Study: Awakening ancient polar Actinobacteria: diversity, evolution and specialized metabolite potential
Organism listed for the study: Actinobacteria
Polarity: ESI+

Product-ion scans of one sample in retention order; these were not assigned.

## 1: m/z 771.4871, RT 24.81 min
# M/Z;norm. int.
207.7797;72
247.8841;55
284.0671;204
287.1490;57
389.7586;128
419.2249;72
448.8365;58
461.3134;55
507.2778;136
523.2745;82
645.3486;120
646.3354;117
685.3763;999
686.3802;310

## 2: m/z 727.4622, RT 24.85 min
# M/Z;norm. int.
257.3206;57
277.3184;55
284.0650;152
373.4403;62
375.2006;73
389.7023;70
389.7757;134
418.6684;76
463.2518;134
477.6839;53
601.3205;76
641.3500;999
642.3541;270
646.3342;103

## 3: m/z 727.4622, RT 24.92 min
# M/Z;norm. int.
207.7922;77
284.0667;150
287.1470;55
375.1988;66
389.7875;87
463.2507;150
472.6913;64
479.2456;81
601.3196;164
609.2684;58
641.3506;999
642.3547;330
646.3385;85
655.3699;59

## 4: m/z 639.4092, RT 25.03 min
# M/Z;norm. int.
207.7821;80
284.0659;189
287.1464;73
329.7406;53
375.2001;134
389.7562;64
389.7838;128
391.1942;54
395.8376;53
472.6682;69
513.2653;163
553.2975;999
554.3016;369
567.3130;72

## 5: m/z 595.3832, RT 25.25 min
# M/Z;norm. int.
224.2844;51
243.1203;132
249.9950;48
251.1448;52
284.0662;154
329.7393;58
331.1730;176
347.1682;68
375.1983;76
389.7702;112
418.6778;52
469.2408;284
509.2719;999
510.2758;319

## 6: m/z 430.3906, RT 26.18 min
# M/Z;norm. int.
207.7921;26
261.1313;21
284.0665;57
311.2951;999
312.2983;167
329.6843;23
389.7923;23
389.8115;30

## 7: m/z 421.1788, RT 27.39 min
# M/Z;norm. int.
125.9208;66
133.0653;424
207.7924;72
257.3152;67
277.1591;999
278.1621;154
284.0666;149
299.1414;184
299.8711;53
389.7651;136
389.8191;56
389.8436;59
389.9594;57
418.7166;62

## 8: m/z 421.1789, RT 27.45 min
# M/Z;norm. int.
131.0498;97
133.0654;286
143.8698;46
212.8758;45
277.1596;999
278.1628;212
284.0671;133
299.1427;176
302.8764;47
336.1631;54
389.7236;45
389.7420;73
389.7952;80
418.6621;61

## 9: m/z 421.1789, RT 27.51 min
# M/Z;norm. int.
130.1178;41
131.0498;246
131.9087;45
133.0655;158
137.8885;45
207.7931;60
277.1595;999
278.1633;143
284.0667;152
299.1414;183
329.7051;54
389.7114;55
389.7386;66
389.7701;62

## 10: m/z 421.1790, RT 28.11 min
# M/Z;norm. int.
172.1948;33
198.0853;36
207.7845;53
227.2665;35
239.1500;99
277.1596;295
278.1628;54
284.0658;104
299.1417;999
300.0875;33
300.1446;106
317.1528;119
389.7495;101
418.7215;39

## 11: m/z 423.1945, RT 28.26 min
# M/Z;norm. int.
133.0654;443
134.0688;45
250.0060;24
279.1752;999
280.1786;202
284.0669;58
301.1574;227
302.1604;37
319.1674;35
365.1949;76
389.7876;30
389.8188;20

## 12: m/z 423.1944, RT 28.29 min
# M/Z;norm. int.
133.0655;527
134.0687;31
173.0964;20
207.7845;29
279.1752;999
280.1783;135
284.0667;54
301.1575;228
302.1602;22
319.1675;50
329.6671;27
389.7715;33

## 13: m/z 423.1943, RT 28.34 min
# M/Z;norm. int.
133.0654;486
134.0688;29
207.7910;22
279.1751;999
280.1785;180
284.0672;47
301.1575;223
302.1609;42
319.1676;53
365.1950;83
389.7823;26
418.7016;23

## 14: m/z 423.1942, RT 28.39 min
# M/Z;norm. int.
133.0654;481
134.0686;39
228.7384;27
279.1752;999
280.1784;172
284.0671;74
301.1572;230
302.1606;56
319.1686;35
329.6684;25
365.1949;127
389.7453;27
389.7743;41
418.6943;26

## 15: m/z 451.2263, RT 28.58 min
# M/Z;norm. int.
202.8362;38
207.7874;48
257.2693;48
284.0672;112
295.8874;34
303.1368;445
304.1402;999
305.1432;78
329.6850;46
331.1666;90
335.1921;50
389.7593;72
418.6981;35
448.7312;36

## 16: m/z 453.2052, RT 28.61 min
# M/Z;norm. int.
207.7948;62
284.0673;152
303.1369;473
304.1400;999
305.1431;77
329.7039;56
331.1677;140
365.1958;41
373.4414;50
389.7220;65
389.7451;84
418.6672;52
441.3675;43
448.7608;61

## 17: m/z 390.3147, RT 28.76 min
# M/Z;norm. int.
112.8945;27
176.0197;33
193.9045;33
241.0041;31
249.9993;35
275.1427;29
284.0667;98
308.8636;26
319.3002;150
329.7180;59
336.3272;999
345.9848;75
354.3379;317
373.4534;58

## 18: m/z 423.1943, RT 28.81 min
# M/Z;norm. int.
173.0970;29
279.1753;360
280.1789;41
284.0669;36
301.1573;999
302.1606;126
319.1677;101
342.1843;26
389.7822;24

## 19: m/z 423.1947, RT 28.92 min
# M/Z;norm. int.
279.1753;358
280.1788;44
284.0677;37
301.1573;999
302.1609;116
319.1682;83
342.1840;26
389.7848;25

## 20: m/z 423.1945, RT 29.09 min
# M/Z;norm. int.
207.7836;24
249.9888;21
279.1756;234
280.1783;38
284.0664;52
301.1575;999
302.1606;202
319.1678;82
329.6765;22
342.1826;28
365.1945;92
373.4411;24
389.7605;37

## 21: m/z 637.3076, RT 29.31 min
# M/Z;norm. int.
204.7691;29
265.1537;30
284.0673;101
329.7055;47
356.2484;32
389.7339;29
389.7699;68
418.6976;38
472.6692;40
525.1809;245
526.1882;40
569.6898;31
581.2441;999
582.2473;151

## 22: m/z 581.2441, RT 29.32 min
# M/Z;norm. int.
207.7897;59
257.3222;35
284.0677;110
285.1167;34
329.7117;38
375.9661;35
389.7693;63
389.8075;36
418.7117;37
448.7727;41
469.1176;56
525.1815;999
526.1846;158
537.8069;37

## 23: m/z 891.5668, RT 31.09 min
# M/Z;norm. int.
284.0675;212
389.7447;145
418.6707;69
448.7553;76
467.1237;78
591.2942;68
592.2676;80
593.2655;103
635.3271;999
636.3301;268
646.2078;136
698.3981;72
754.5275;64
809.6627;87

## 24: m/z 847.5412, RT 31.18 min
# M/Z;norm. int.
284.0665;237
329.7111;87
335.1645;99
389.7509;155
389.8576;78
458.8745;65
547.2726;168
547.9421;85
591.2999;999
592.3038;185
646.2375;125
715.9313;61
773.3585;97
809.6722;112

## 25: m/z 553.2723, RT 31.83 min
# M/Z;norm. int.
143.8721;67
207.7853;113
251.1436;75
284.0671;237
322.8594;62
334.9843;63
373.4449;76
389.7130;91
389.7538;70
418.6749;86
430.2257;75
431.2357;999
432.2382;189
548.7658;66

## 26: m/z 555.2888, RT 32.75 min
# M/Z;norm. int.
207.7987;63
257.2926;44
258.3193;41
265.9781;40
284.0668;131
364.0070;39
374.2713;43
377.0971;39
389.7596;77
389.7951;56
433.2512;999
434.2542;266
472.6844;42
537.8054;49

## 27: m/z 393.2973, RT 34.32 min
# M/Z;norm. int.
149.0234;609
150.0267;342
167.0339;155
168.0367;97
191.8157;67
207.8160;79
220.9225;48
280.1618;90
281.1719;999
282.1756;89
284.0657;175
329.6547;78
389.7380;50
389.7704;81

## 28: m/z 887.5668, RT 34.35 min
# M/Z;norm. int.
531.2393;64
591.2600;999
592.2631;276
609.2701;241
610.2742;68

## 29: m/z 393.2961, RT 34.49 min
# M/Z;norm. int.
124.9296;60
125.9074;64
159.9777;48
207.8118;86
217.7690;46
224.9338;47
236.7551;52
269.9218;48
281.1718;999
284.0652;196
329.6802;82
373.4502;67
389.6993;102
389.7444;89

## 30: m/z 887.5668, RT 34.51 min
# M/Z;norm. int.
531.2380;61
532.2410;21
559.2326;23
591.2589;999
592.2618;249
609.2690;247
610.2726;62
